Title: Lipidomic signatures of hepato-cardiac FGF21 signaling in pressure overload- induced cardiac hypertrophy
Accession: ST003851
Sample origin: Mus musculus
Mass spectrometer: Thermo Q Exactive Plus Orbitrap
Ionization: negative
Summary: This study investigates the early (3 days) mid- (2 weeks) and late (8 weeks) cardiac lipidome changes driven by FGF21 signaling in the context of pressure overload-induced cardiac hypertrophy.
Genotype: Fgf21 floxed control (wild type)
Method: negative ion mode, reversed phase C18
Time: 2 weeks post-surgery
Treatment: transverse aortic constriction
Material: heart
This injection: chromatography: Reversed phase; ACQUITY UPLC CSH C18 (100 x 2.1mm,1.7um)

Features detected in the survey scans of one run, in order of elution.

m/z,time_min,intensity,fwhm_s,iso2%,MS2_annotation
872.5461,4.52,3.7e6,8,16,PC 40:9; C48H78NO8P [M+HCOO]-
215.8453,4.53,4.1e5,62,-,
857.5198,4.60,9.1e5,8,15,PI 36:4; C45H79O13P [M-H]-
819.5196,4.64,8.1e5,9,15,C46H76O10P-
652.4570,4.67,4.6e5,8,8,LPC 24:0; C32H66NO7P [M+HCOO]-
922.5621,4.77,2.7e6,7,17,PC 44:12; C52H80NO8P [M+HCOO]-
784.4938,4.78,8.2e6,7,12,
798.5302,4.78,1.0e6,9,13,
844.5144,4.78,4.6e5,8,-,
848.5458,4.82,2.9e6,8,14,PC 38:7; C46H78NO8P [M+HCOO]-
719.5356,4.85,1.1e6,7,10,SM 32:1;O2; C37H75N2O6P [M+HCOO]-
822.5306,4.93,5.3e6,8,-,PC 36:6; C44H76NO8P [M+HCOO]-
881.5199,4.94,1.7e6,8,14,PI 38:6; C47H79O13P [M-H]-
769.5035,4.99,5.5e5,8,14,PG 36:4; C42H75O10P [M-H]-
342.8557,4.99,4.7e5,31,-,
824.5462,5.01,1.4e7,7,13,
745.5515,5.05,4.2e6,7,10,SM 34:2;O2; C39H77N2O6P [M+HCOO]-
834.5092,5.06,1.4e6,7,20,
898.5618,5.10,2.5e6,7,17,PC 42:10; C50H80NO8P [M+HCOO]-
760.4932,5.14,1.1e6,7,12,PE 38:7; C43H72NO8P [M-H]-
771.5192,5.15,1.8e6,7,-,
860.5461,5.15,5.7e5,7,18,PC 39:8; C47H78NO8P [M+HCOO]-
810.5093,5.15,5.2e5,7,17,
848.5458,5.16,6.2e6,14,-,PC 38:7; C46H78NO8P [M+HCOO]-
850.5520,5.20,9.0e5,13,-,
924.5776,5.21,5.2e5,7,18,PC 44:11; C52H82NO8P [M+HCOO]-
734.4778,5.25,1.5e6,6,8,PE 36:6; C41H70NO8P [M-H]-
201.8581,5.25,6.0e5,4,-,
798.5301,5.26,8.8e5,7,14,PC 34:4; C42H76NO8P [M+HCOO]-
857.5196,5.27,5.5e6,8,13,
832.5145,5.27,4.7e5,10,-,
737.4965,5.31,5.3e5,8,-,
736.4933,5.36,9.9e5,8,-,
793.5030,5.36,6.0e5,8,-,PG 38:6; C44H75O10P [M-H]-
874.5612,5.37,9.8e7,8,16,
768.4978,5.37,1.7e6,6,15,
814.5400,5.37,7.2e5,7,-,C47H78NO8P [M-H]-
1023.4909,5.41,4.7e5,16,27,
760.4930,5.42,9.0e6,8,11,PE 38:7; C43H72NO8P [M-H]-
883.5346,5.43,3.1e6,10,18,
810.5088,5.43,1.6e6,8,17,PE 42:10; C47H74NO8P [M-H]-
833.5196,5.46,3.1e6,9,13,PI 34:2; C43H79O13P [M-H]-
774.5299,5.48,3.2e6,10,11,PC 32:2; C40H76NO8P [M+HCOO]-
848.5457,5.50,1.4e6,10,-,PC 38:7; C46H78NO8P [M+HCOO]-
733.5513,5.57,2.6e6,8,9,SM 33:1;O2; C38H77N2O6P [M+HCOO]-
200.8580,5.61,9.4e5,9,-,
836.5456,5.63,7.1e6,7,14,PC 37:6; C45H78NO8P [M+HCOO]-
859.5351,5.64,3.7e6,9,15,
186.1027,5.64,5.5e5,300,-,
820.5143,5.68,2.7e6,9,15,
935.4381,5.70,9.3e5,14,20,
769.5033,5.71,5.3e5,8,15,PG 36:4; C42H75O10P [M-H]-
886.4340,5.74,4.5e6,7,18,
786.5092,5.75,7.9e7,9,13,
900.5771,5.76,6.2e5,10,-,PC 42:9; C50H82NO8P [M+HCOO]-
850.5610,5.77,1.5e7,10,14,PC 38:6; C46H80NO8P [M+HCOO]-
901.5800,5.80,3.9e5,9,-,
824.5457,5.81,3.9e6,11,14,PC 36:5; C44H78NO8P [M+HCOO]-
159.9743,5.81,4.1e5,9,-,
800.5456,5.84,6.3e6,24,12,PC 34:3; C42H78NO8P [M+HCOO]-
846.5298,5.84,1.6e6,10,16,
736.4933,5.85,1.8e6,8,11,PE 36:5; C41H72NO8P [M-H]-
159.9743,5.86,4.6e5,9,-,
876.5772,5.89,2.8e6,8,16,
763.5615,5.89,2.0e6,8,11,
760.4929,5.91,9.0e5,8,-,PE 38:7; C43H72NO8P [M-H]-
862.5613,5.92,1.9e6,10,17,
718.4827,5.92,1.7e6,8,11,C41H70NO7P [M-H]-
845.4285,5.92,4.4e5,6,23,
745.5039,5.95,1.7e7,10,11,PG 34:2; C40H75O10P [M-H]-
858.5661,6.01,1.2e6,8,-,
826.5617,6.02,5.1e7,10,14,
766.5401,6.02,4.0e5,7,-,
748.4930,6.03,1.4e6,8,14,
812.5459,6.03,1.0e6,10,12,
975.4908,6.03,4.6e5,13,24,
159.9743,6.05,4.2e5,6,-,
871.5351,6.11,1.1e6,10,-,PI 37:4; C46H81O13P [M-H]-
712.4931,6.11,9.1e5,10,11,PE 34:3; C39H72NO8P [M-H]-
744.4985,6.13,9.2e5,9,-,
762.5091,6.19,9.7e6,9,12,
812.5250,6.19,2.2e6,8,15,C47H76NO8P [M-H]-
736.4934,6.21,1.5e6,15,-,PE 36:5; C41H72NO8P [M-H]-
838.5612,6.21,5.0e5,15,-,PC 37:5; C45H80NO8P [M+HCOO]-
860.5823,6.25,5.6e5,11,15,
200.8580,6.28,1.9e6,6,-,
258.9009,6.28,5.9e5,5,-,
201.8582,6.28,4.3e5,4,-,
212.9101,6.29,6.0e5,8,-,
342.8557,6.29,4.7e5,10,-,
773.5353,6.32,5.1e6,6,12,
788.5449,6.32,2.8e6,8,6,
822.5299,6.32,2.3e6,8,-,
847.5348,6.32,1.6e6,8,-,PI 35:2; C44H81O13P [M-H]-
937.4540,6.32,1.6e6,6,-,
888.4504,6.32,1.3e6,5,-,
787.5400,6.32,1.3e6,8,-,
923.4379,6.32,1.1e6,6,-,
911.4382,6.32,9.2e5,6,-,
874.4341,6.32,8.7e5,5,-,
